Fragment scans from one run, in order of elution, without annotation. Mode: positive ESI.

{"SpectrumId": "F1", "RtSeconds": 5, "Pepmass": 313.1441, "msms": [[59.0654, 3], [91.0535, 70], [149.0208, 100], [205.0829, 30], [239.0667, 4], [296.2104, 4], [313.1410, 54]]}

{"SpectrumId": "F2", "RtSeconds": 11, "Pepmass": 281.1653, "msms": [[121.0268, 4], [122.0304, 3], [149.0209, 54], [150.0240, 83], [151.0260, 100], [205.0830, 3], [206.0852, 7], [207.0885, 18]]}

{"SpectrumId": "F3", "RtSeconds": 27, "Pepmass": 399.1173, "msms": [[136.9391, 27], [218.9435, 18], [234.9188, 5], [300.9468, 20], [301.1423, 4], [316.9210, 10], [317.1148, 100]]}

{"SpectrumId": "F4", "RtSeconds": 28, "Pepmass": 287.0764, "msms": [[78.9572, 2], [83.0903, 1], [122.9209, 1], [122.9633, 2], [136.9425, 2], [201.0804, 2], [202.9738, 2], [203.1362, 4], [204.9664, 5], [216.1487, 1], [218.9516, 2], [227.0395, 1], [227.1169, 1], [227.1352, 1], [234.1526, 1], [242.9598, 4], [245.1487, 3], [252.2049, 2], [269.1510, 2], [269.1776, 1], [270.2480, 1], [287.0776, 100]]}

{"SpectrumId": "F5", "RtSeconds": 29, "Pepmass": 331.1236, "msms": [[104.9930, 96], [271.1036, 100], [331.1243, 70]]}

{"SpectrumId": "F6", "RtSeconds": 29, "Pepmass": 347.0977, "msms": [[120.9662, 100], [287.0772, 84], [347.0980, 60]]}

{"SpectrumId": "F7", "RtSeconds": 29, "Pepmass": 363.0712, "msms": [[136.9404, 100], [303.0509, 30], [346.0153, 10], [363.0709, 34]]}

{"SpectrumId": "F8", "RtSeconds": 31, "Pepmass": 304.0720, "msms": [[69.0728, 3], [78.0562, 5], [95.0823, 4], [113.0583, 4], [129.0708, 4], [157.0595, 22], [199.1729, 4], [212.2427, 4], [227.1386, 13], [244.1649, 100], [249.1215, 13], [262.9761, 6], [269.1690, 5], [269.2079, 14], [287.1426, 3], [287.1613, 3], [287.1770, 3], [287.2239, 12], [304.0697, 75]]}

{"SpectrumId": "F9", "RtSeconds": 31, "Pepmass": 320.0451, "msms": [[93.9687, 2], [109.1046, 2], [123.1220, 3], [129.0665, 2], [133.0688, 2], [133.1017, 5], [135.0806, 2], [151.1154, 2], [169.1236, 7], [243.0279, 3], [247.0089, 3], [261.1145, 6], [265.0938, 4], [265.1136, 2], [271.1490, 5], [279.0399, 42], [279.0731, 1], [279.1026, 2], [303.1712, 1], [303.1934, 1], [303.2228, 4], [320.0449, 100]]}

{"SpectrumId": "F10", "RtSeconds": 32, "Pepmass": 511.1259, "msms": [[285.1424, 7], [437.1918, 18], [453.1667, 100], [511.1258, 91]]}

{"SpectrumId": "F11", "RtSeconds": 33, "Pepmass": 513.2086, "msms": [[287.0760, 26], [287.1565, 27], [437.1909, 17], [453.1648, 100], [453.2533, 5], [455.1643, 31]]}

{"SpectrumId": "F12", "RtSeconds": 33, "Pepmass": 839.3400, "msms": [[425.1351, 57], [453.1661, 100], [839.3384, 13]]}

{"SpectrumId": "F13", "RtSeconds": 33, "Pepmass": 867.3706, "msms": [[451.7273, 4], [453.1659, 100], [454.0556, 3], [454.3946, 5], [454.8817, 5], [867.3693, 13]]}

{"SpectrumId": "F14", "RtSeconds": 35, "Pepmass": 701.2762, "msms": [[286.2802, 3], [437.1932, 88], [453.1654, 100], [455.1627, 6], [475.1536, 3], [581.2384, 7], [701.2817, 48]]}

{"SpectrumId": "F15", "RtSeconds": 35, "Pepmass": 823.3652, "msms": [[409.1622, 25], [437.1938, 100], [823.3677, 34]]}

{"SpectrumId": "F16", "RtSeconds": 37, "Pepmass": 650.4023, "msms": [[119.0839, 4], [219.1734, 39], [281.1387, 1], [415.2140, 23], [432.2382, 7], [437.1899, 5], [650.4012, 100]]}

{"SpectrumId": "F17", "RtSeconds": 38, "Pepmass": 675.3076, "msms": [[437.1908, 100], [675.3116, 12]]}

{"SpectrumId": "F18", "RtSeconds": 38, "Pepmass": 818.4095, "msms": [[119.0850, 9], [281.1380, 6], [387.1807, 26], [404.2071, 18], [415.2116, 100], [432.2381, 57], [818.4142, 31]]}

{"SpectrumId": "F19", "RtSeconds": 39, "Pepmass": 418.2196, "msms": [[91.0546, 2], [119.0852, 39], [120.0884, 36], [121.0923, 11], [122.0956, 2], [134.0683, 1], [135.0787, 3], [136.0822, 5], [137.0864, 2], [267.1216, 1], [282.1357, 1], [284.1512, 2], [297.1213, 1], [377.1266, 2], [383.2087, 1], [400.1990, 1], [401.1944, 3], [401.2128, 2], [401.2391, 2], [418.2193, 100]]}

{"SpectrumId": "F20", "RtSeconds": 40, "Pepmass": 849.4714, "msms": [[119.0856, 16], [120.0892, 8], [135.0807, 3], [281.1379, 5], [282.1422, 5], [283.1445, 3], [415.2125, 53], [416.2156, 100], [417.2186, 100], [418.2204, 49], [432.2389, 30], [433.2413, 58], [434.2455, 58], [435.2480, 32], [437.1954, 5]]}

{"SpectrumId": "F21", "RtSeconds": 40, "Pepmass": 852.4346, "msms": [[437.1931, 100], [438.1977, 98]]}

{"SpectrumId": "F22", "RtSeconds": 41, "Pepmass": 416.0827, "msms": [[119.0853, 100], [120.0885, 69], [133.0642, 3], [135.0800, 14], [136.0834, 9], [281.1361, 4], [282.1414, 6]]}

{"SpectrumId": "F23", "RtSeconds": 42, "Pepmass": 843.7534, "msms": [[119.0841, 10], [279.1212, 7], [281.1309, 3], [412.1940, 6], [413.1915, 14], [413.2090, 9], [415.2101, 100], [428.1703, 5], [429.1509, 3], [429.2367, 4], [429.2977, 8], [430.2289, 20], [432.2391, 63], [437.1871, 12], [437.2051, 5], [453.1640, 49], [455.1683, 8], [456.1710, 15], [457.1827, 7]]}

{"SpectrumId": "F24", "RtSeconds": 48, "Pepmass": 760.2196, "msms": [[302.0258, 4], [346.0207, 100], [346.3111, 10], [415.2088, 11], [437.1918, 5], [438.1994, 6], [454.1743, 4], [760.2249, 51]]}

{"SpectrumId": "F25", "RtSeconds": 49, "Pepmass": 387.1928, "msms": [[83.0502, 3], [175.0145, 22], [227.0426, 3], [231.0761, 3], [275.0695, 7], [313.1198, 9], [314.1217, 33], [331.1304, 75], [369.1871, 2], [370.1862, 49], [387.1949, 100]]}

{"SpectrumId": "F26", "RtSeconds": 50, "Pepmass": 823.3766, "msms": [[409.1712, 24], [437.1923, 100], [823.3792, 59]]}

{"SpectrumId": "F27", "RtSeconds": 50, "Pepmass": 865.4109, "msms": [[437.1917, 20], [451.1526, 6], [451.2086, 100], [453.1651, 15], [865.4090, 47]]}

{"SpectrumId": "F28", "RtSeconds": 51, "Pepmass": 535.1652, "msms": [[437.1941, 10], [453.1652, 100], [475.1495, 18], [535.1702, 39]]}

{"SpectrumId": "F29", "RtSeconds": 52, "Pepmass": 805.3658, "msms": [[391.1723, 10], [437.1935, 100], [805.3693, 37]]}

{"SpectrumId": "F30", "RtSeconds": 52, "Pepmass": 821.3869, "msms": [[407.1831, 66], [437.1944, 100], [453.1659, 27], [821.3839, 53]]}

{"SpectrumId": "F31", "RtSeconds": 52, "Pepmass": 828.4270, "msms": [[119.0857, 14], [263.1264, 15], [397.2007, 88], [414.2283, 100], [415.2106, 33], [432.2407, 16], [828.4283, 50]]}

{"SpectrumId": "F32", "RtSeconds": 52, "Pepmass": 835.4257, "msms": [[420.1893, 5], [421.2167, 100], [437.1932, 64]]}

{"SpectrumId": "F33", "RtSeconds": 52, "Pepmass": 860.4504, "msms": [[119.0861, 6], [295.1508, 3], [415.2137, 25], [429.2250, 100], [432.2379, 13], [438.1923, 3], [446.2548, 63], [860.4523, 40]]}

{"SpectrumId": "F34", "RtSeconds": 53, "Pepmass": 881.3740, "msms": [[437.2042, 3], [453.1678, 25], [466.2308, 6], [467.1844, 100]]}

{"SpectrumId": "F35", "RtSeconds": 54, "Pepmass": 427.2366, "msms": [[59.0635, 20], [89.0605, 1], [119.0855, 3], [284.1745, 2], [324.3262, 1], [344.9799, 2], [356.2766, 1], [365.2036, 1], [373.2987, 1], [409.2979, 1], [410.2993, 1], [410.3172, 5], [427.2333, 100]]}

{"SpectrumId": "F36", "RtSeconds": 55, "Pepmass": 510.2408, "msms": [[331.1324, 17], [346.2138, 4], [377.0893, 8], [387.1938, 11], [394.2082, 5], [395.1017, 23], [397.1987, 5], [433.1543, 12], [450.1517, 5], [451.1648, 78], [493.2093, 100], [493.2752, 9]]}

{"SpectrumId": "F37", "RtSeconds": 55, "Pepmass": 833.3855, "msms": [[419.1823, 100], [437.1922, 30], [833.3879, 41]]}

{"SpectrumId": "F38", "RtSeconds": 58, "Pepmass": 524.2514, "msms": [[331.1315, 10], [377.0918, 5], [387.1946, 6], [395.1014, 21], [433.1561, 6], [451.1656, 100], [507.2301, 9], [524.2574, 31]]}

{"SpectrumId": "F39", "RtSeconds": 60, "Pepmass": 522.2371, "msms": [[105.0709, 5], [260.9929, 5], [265.1087, 4], [337.0227, 8], [385.1656, 6], [393.0865, 35], [449.1484, 100], [505.2189, 49]]}

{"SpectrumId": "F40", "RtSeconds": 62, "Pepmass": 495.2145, "msms": [[104.1082, 2], [124.9983, 1], [184.0732, 27], [185.0767, 7], [435.1622, 4], [477.3169, 6], [495.2150, 100]]}

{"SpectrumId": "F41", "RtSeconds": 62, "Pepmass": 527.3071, "msms": [[59.0622, 6], [71.0624, 5], [101.1085, 1], [111.0930, 1], [119.0868, 2], [263.1172, 1], [291.2157, 1], [361.1847, 1], [407.1654, 1], [421.1812, 1], [453.1638, 2], [454.1782, 3], [467.1906, 2], [468.2865, 1], [469.3180, 3], [471.1329, 12], [492.3734, 1], [510.2579, 4], [510.2789, 2], [510.2943, 2], [525.6268, 2], [527.3098, 100]]}

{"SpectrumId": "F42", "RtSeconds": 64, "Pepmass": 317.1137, "msms": [[236.2461, 3], [246.2279, 7], [256.9625, 5], [264.2395, 10], [281.2509, 5], [282.2494, 100], [300.2618, 49], [317.1153, 60]]}

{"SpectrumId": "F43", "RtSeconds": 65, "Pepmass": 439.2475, "msms": [[59.0614, 4], [119.0860, 100], [133.0647, 12], [261.1139, 61], [277.1157, 3], [305.1704, 10], [338.2139, 4]]}

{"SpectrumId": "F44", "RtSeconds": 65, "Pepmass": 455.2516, "msms": [[59.0627, 31], [414.2681, 1], [438.3443, 1], [455.2540, 100]]}

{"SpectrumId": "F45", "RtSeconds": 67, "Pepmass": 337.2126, "msms": [[58.8880, 3], [59.0624, 100], [119.0864, 5], [131.0864, 3], [133.0653, 23], [142.0785, 4], [157.1023, 3], [159.1146, 12], [187.1135, 10], [279.0917, 10], [337.2119, 85]]}

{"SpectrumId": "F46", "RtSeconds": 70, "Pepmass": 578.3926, "msms": [[184.0733, 35], [502.3274, 4], [520.3400, 100], [566.3227, 4], [578.3942, 19]]}

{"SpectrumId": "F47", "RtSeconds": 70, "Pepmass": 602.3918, "msms": [[184.0735, 23], [526.3301, 4], [544.3405, 100], [602.3942, 18]]}

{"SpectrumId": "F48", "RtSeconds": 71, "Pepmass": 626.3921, "msms": [[184.0730, 15], [550.3292, 6], [568.3391, 100], [626.3933, 15]]}

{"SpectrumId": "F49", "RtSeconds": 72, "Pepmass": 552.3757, "msms": [[184.0735, 11], [476.3084, 4], [494.3245, 100], [552.3771, 14]]}

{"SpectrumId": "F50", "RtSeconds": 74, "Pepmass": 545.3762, "msms": [[86.0980, 4], [104.1080, 19], [105.1116, 5], [125.0006, 8], [184.0732, 100], [185.0762, 45], [527.3333, 62], [543.6088, 6]]}

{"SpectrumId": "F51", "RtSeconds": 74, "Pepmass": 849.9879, "msms": [[483.2422, 8], [507.2462, 15], [531.2406, 11], [531.2575, 8], [542.3223, 22], [566.3191, 64], [567.3230, 7], [568.3416, 7], [590.3198, 100], [591.3223, 11], [849.9830, 45]]}

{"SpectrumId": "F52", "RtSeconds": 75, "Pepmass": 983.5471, "msms": [[184.0715, 4], [482.3420, 3], [520.3383, 4], [542.3177, 8], [542.3505, 6], [551.3342, 7], [566.3073, 3], [566.3340, 5], [567.3223, 19], [568.3380, 83], [569.3419, 100], [590.3187, 3], [591.3053, 5], [983.5419, 32]]}

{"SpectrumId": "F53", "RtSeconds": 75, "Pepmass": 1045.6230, "msms": [[184.0723, 3], [520.3389, 100], [544.3370, 26], [568.3364, 4], [1045.6266, 80]]}

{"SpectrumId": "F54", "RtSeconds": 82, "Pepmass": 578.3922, "msms": [[184.0732, 11], [502.3298, 7], [520.3398, 100], [578.3924, 14]]}

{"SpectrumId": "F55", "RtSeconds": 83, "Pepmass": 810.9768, "msms": [[104.1061, 4], [184.0729, 1], [502.3190, 1], [503.3402, 1], [520.3294, 1], [520.3529, 1], [521.3379, 1], [539.3134, 2], [539.8304, 1], [551.3066, 3], [551.3246, 1], [551.8104, 1], [558.2866, 1], [559.2956, 1], [560.2956, 1], [793.5388, 1], [808.3824, 1], [808.8799, 1], [810.9769, 100]]}

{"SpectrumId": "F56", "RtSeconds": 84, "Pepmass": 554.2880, "msms": [[184.0734, 38], [413.2684, 15], [478.3254, 4], [483.2514, 7], [496.3403, 100], [507.2474, 8], [542.3217, 23], [554.2930, 25]]}

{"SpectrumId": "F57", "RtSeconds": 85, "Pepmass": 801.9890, "msms": [[483.2509, 20], [484.2471, 3], [518.3207, 6], [520.3347, 15], [542.3193, 100], [543.3244, 10], [544.3420, 3], [566.3281, 9], [801.9848, 46]]}

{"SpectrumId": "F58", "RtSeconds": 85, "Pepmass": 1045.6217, "msms": [[520.3385, 75], [543.3279, 3], [544.3382, 45], [1045.6309, 100]]}

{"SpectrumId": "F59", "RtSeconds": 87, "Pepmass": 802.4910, "msms": [[104.1061, 5], [459.2484, 6], [483.2503, 19], [502.3199, 4], [509.2666, 4], [518.3192, 32], [520.3365, 21], [521.3449, 9], [524.2761, 11], [542.3206, 100], [543.3278, 31], [544.3286, 4], [544.3477, 5], [545.3315, 4], [546.3582, 6], [558.2897, 4], [566.3152, 15], [567.3245, 11], [568.3385, 17], [574.2559, 4], [590.3173, 4], [742.2740, 5]]}

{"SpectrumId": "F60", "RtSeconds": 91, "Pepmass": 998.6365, "msms": [[184.0733, 5], [496.3393, 100], [497.3430, 100], [502.3458, 13], [503.3475, 11], [518.3212, 15], [519.3274, 4], [520.3367, 5], [521.3404, 6], [568.3336, 7], [584.3123, 6]]}

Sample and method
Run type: pooled QC
Data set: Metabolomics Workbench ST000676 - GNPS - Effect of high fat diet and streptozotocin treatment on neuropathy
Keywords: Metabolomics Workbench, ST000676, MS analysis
